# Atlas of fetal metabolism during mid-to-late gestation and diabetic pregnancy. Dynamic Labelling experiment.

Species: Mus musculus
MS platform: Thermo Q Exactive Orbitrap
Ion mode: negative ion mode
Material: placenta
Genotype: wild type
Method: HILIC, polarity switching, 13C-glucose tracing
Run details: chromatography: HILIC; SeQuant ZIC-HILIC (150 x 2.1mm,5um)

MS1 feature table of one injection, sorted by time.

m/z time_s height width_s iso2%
607.078 658 2.8e5 13 26
481.976 658 2.7e5 16 -
338.988 665 4.4e5 23 10
174.946 665 2.6e5 53 -
94.979 671 2.0e6 20 -
304.078 674 5.5e5 13 -
286.067 674 2.8e5 13 -
170.996 688 3.4e5 244 -
139.006 691 2.8e5 221 -
521.982 695 4.4e5 17 -
323.145 708 5.0e5 16 -
145.097 714 9.4e6 16 -
319.063 714 7.3e5 19 6
169.097 714 5.5e5 264 -
185.090 714 3.3e5 23 -
497.064 714 2.6e5 16 -
313.185 718 1.2e6 19 1
116.927 731 1.6e6 157 -
124.006 731 4.0e5 13 -
232.924 737 6.1e5 188 -
173.103 740 3.8e6 19 -
131.081 740 1.5e6 16 -
195.085 740 7.0e5 16 -
178.059 740 4.5e5 19 -
369.197 740 3.1e5 16 -
235.078 740 2.4e5 22 -
154.946 743 1.9e6 202 -
173.956 743 2.5e5 202 -
94.979 750 2.3e6 130 -
194.905 753 1.9e6 140 -
272.883 753 3.3e5 124 -
320.061 756 4.4e6 13 8
302.051 756 4.0e6 13 7
240.051 756 1.3e6 13 -
342.043 756 8.6e5 13 8
195.905 756 3.2e5 117 -
364.025 756 3.2e5 13 8
406.901 756 2.6e5 121 12
110.023 756 2.6e5 13 -
187.119 762 6.9e5 19 -
172.957 769 2.6e6 205 -
76.969 775 4.8e5 1379 -
94.979 832 2.2e6 144 -
100.984 922 2.1e6 20 -
612.795 928 1.2e6 30 3
347.885 928 8.4e5 34 -
559.813 928 4.2e5 27 -
579.809 928 3.6e5 24 -
400.867 932 3.2e6 47 2
440.859 932 1.1e6 50 3
824.723 932 1.0e6 24 4
367.881 932 8.2e5 30 -
718.759 932 7.8e5 24 2
930.687 932 7.1e5 24 4
506.830 932 6.4e5 50 4
343.895 932 5.8e5 53 -
632.791 932 5.5e5 24 -
665.777 932 5.3e5 24 -
144.974 932 4.8e5 37 -
685.773 932 4.6e5 24 -
546.823 932 4.5e5 40 -
738.755 932 3.8e5 20 -
771.741 932 3.1e5 20 -
897.701 932 2.7e5 20 -
877.705 932 2.6e5 20 -
791.737 932 2.5e5 20 -
162.959 935 9.3e6 17 1
228.931 935 8.7e6 17 1
122.966 935 7.8e6 17 1
188.938 935 4.0e6 17 1
100.984 935 3.9e6 17 1
140.977 935 3.9e6 17 1
334.895 935 2.8e6 53 -
294.903 935 2.2e6 20 2
206.949 935 1.9e6 17 -
277.924 935 1.2e6 20 -
171.959 935 1.2e6 17 -
268.924 935 1.1e6 20 -
184.967 935 9.8e5 17 -
312.913 935 8.8e5 24 -
166.956 935 7.6e5 17 -
237.931 935 7.5e5 17 -
96.987 935 6.1e5 17 -
80.010 935 5.6e5 20 -
145.982 935 4.4e5 17 -
408.854 942 2.5e5 10 -
416.841 946 8.3e5 10 -
244.905 946 6.9e5 14 -
310.877 946 6.2e5 14 -
350.869 946 5.8e5 10 -
456.833 946 3.7e5 10 -
204.912 949 9.5e5 17 -
260.879 949 5.7e5 14 -
326.851 949 4.7e5 14 -
342.824 949 4.5e5 14 -
464.762 949 2.6e5 11 -
72.968 952 9.9e5 11 -
156.951 952 2.6e5 31 -
138.940 956 8.7e5 27 -
414.765 956 3.6e5 27 37
116.958 959 1.2e7 24 7
236.860 959 1.1e7 17 19
160.948 959 4.3e6 24 6
139.974 959 3.2e6 20 -
95.984 959 2.7e6 20 -
154.914 959 2.6e6 17 -
198.904 959 2.6e6 17 14
220.886 959 2.4e6 27 13
72.968 959 2.2e6 14 -
292.827 959 2.0e6 17 27
374.772 959 1.2e6 17 37
276.853 959 7.4e5 27 19
216.915 959 6.1e5 17 -
430.738 959 6.0e5 17 39
336.817 959 5.8e5 17 -
358.798 959 5.6e5 27 27
301.827 959 4.9e5 17 -
512.684 959 4.7e5 17 -
172.925 959 3.6e5 17 -
156.912 959 3.4e5 17 -
177.930 959 2.9e5 17 -
514.682 959 2.4e5 17 -
357.793 959 2.4e5 17 -
496.710 966 3.0e5 27 -
398.791 973 3.2e5 13 -
480.736 973 2.7e5 17 -
260.879 976 5.3e5 17 -
342.824 976 4.1e5 17 -
382.817 976 2.7e5 13 -
204.912 980 8.5e5 24 7
326.851 980 4.5e5 14 -
366.843 980 3.2e5 17 -
432.814 980 2.5e5 17 -
244.905 983 6.2e5 31 8
310.877 983 4.7e5 34 7
350.869 986 3.5e5 38 5
416.841 986 2.9e5 31 6
188.938 993 4.6e5 145 -
122.966 993 3.5e5 178 -
228.931 997 1.0e6 148 1
334.895 997 4.7e5 95 -
294.903 997 3.4e5 108 -
400.867 997 3.3e5 62 -
140.977 997 2.5e5 174 -
162.959 1000 7.8e5 158 -
94.979 1058 1.7e6 17 -
272.883 1065 2.5e5 150 -
117.927 1072 2.5e5 239 -
194.905 1075 2.0e6 156 -
195.905 1075 3.1e5 156 -
116.927 1078 2.4e6 239 -
94.979 1095 1.8e6 20 -
94.979 1102 1.8e6 66 -
94.992 1118 7.1e5 145 -
94.979 1164 1.7e6 115 -
94.992 1211 9.4e5 92 -
314.885 1296 3.3e5 316 -
328.924 1299 5.4e5 273 10
172.969 1299 2.8e5 290 -
154.959 1302 5.2e5 293 -
250.947 1306 5.2e5 260 -
94.992 1316 1.1e6 112 -
254.918 1322 4.2e5 337 -
94.979 1325 1.7e6 95 -
94.992 1348 1.0e6 46 -
172.957 1378 1.1e6 23 -
154.946 1378 7.5e5 23 -
94.979 1381 2.1e6 152 -
255.232 1381 2.0e6 16 -
235.121 1381 1.9e6 13 -
283.264 1381 1.4e6 16 -
292.191 1381 3.0e5 13 -
311.168 1381 2.8e5 16 -
221.154 1381 2.7e5 16 -
277.184 1381 2.5e5 16 -
291.199 1381 2.4e5 16 -
170.996 1385 7.1e5 26 4
148.951 1385 6.2e5 13 -
272.883 1385 3.1e5 26 -
205.159 1388 6.0e5 13 -
406.901 1388 4.3e5 29 13
336.326 1388 2.6e5 10 -
163.112 1394 3.0e5 13 -
135.944 1411 5.0e5 146 -
94.979 1523 1.2e6 20 -
